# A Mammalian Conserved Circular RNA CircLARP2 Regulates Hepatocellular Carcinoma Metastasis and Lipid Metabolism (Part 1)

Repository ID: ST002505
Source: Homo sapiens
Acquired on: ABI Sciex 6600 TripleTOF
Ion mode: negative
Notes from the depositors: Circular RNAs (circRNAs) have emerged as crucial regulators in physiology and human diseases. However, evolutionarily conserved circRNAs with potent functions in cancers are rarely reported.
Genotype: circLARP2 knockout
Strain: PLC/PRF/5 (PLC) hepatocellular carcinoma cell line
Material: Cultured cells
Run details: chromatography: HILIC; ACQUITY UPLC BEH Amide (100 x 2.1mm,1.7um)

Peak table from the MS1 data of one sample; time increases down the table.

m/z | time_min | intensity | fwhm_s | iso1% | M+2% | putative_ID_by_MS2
60.017 | 0.26 | 1.3e4 | 27 | - | - |
98.948 | 0.33 | 2.9e4 | 3 | - | - |
666.059 | 0.33 | 1.9e4 | 3 | 58 | - |
489.275 | 0.34 | 3.1e4 | 3 | 33 | - |
248.988 | 0.36 | 1.0e4 | 3 | - | - |
293.178 | 0.38 | 1.5e5 | 3 | - | - | C14H29O4S-
337.204 | 0.38 | 4.1e4 | 3 | 23 | - |
172.991 | 0.38 | 2.1e4 | 5 | - | - | C6H5O4S-
201.022 | 0.38 | 1.7e4 | 4 | 10 | - |
421.222 | 0.38 | 1.6e4 | 3 | 23 | - |
321.211 | 0.38 | 9.6e3 | 3 | - | - |
265.148 | 0.39 | 4.5e5 | 4 | 9 | - |
186.045 | 0.39 | 3.6e5 | 4 | - | - |
188.045 | 0.39 | 7.6e4 | 4 | - | - |
465.304 | 0.39 | 4.9e4 | 3 | 31 | - |
381.233 | 0.39 | 3.2e4 | 4 | 17 | - |
371.060 | 0.39 | 2.7e4 | 4 | 19 | - |
353.048 | 0.39 | 2.6e4 | 5 | - | - |
337.054 | 0.39 | 1.2e4 | 4 | 25 | - |
473.281 | 0.40 | 1.4e5 | 3 | 25 | - |
353.203 | 0.40 | 5.2e4 | 3 | - | - |
309.172 | 0.40 | 4.0e4 | 4 | 32 | - |
279.069 | 0.40 | 9.8e3 | 5 | - | - |
183.004 | 0.40 | 9.5e3 | 4 | - | - | 2,4-Dinitrophenol, C6H4N2O5 [M-H]-
397.225 | 0.41 | 3.3e4 | 3 | 19 | - |
252.073 | 0.41 | 2.6e4 | 3 | - | - |
189.045 | 0.41 | 1.5e4 | 5 | - | - |
425.255 | 0.41 | 1.1e4 | 4 | 40 | - |
339.198 | 0.42 | 3.3e5 | 4 | 21 | 6 |
126.904 | 0.42 | 3.0e4 | 4 | - | - |
325.185 | 0.43 | 2.4e5 | 3 | 16 | 8 |
441.254 | 0.43 | 2.0e4 | 3 | 32 | - |
311.167 | 0.44 | 2.2e5 | 5 | 17 | 5 | C17H27O3S-
297.152 | 0.44 | 6.4e4 | 3 | 16 | - | C16H25O3S-
485.279 | 0.44 | 1.3e4 | 3 | 22 | - |
272.119 | 0.44 | 1.2e4 | 3 | - | - |
212.002 | 0.44 | 1.1e4 | 5 | - | - |
564.344 | 0.45 | 8.1e5 | 3 | 31 | 5 |
112.985 | 0.46 | 9.2e5 | 5 | 2 | - |
248.959 | 0.46 | 4.0e4 | 4 | - | - |
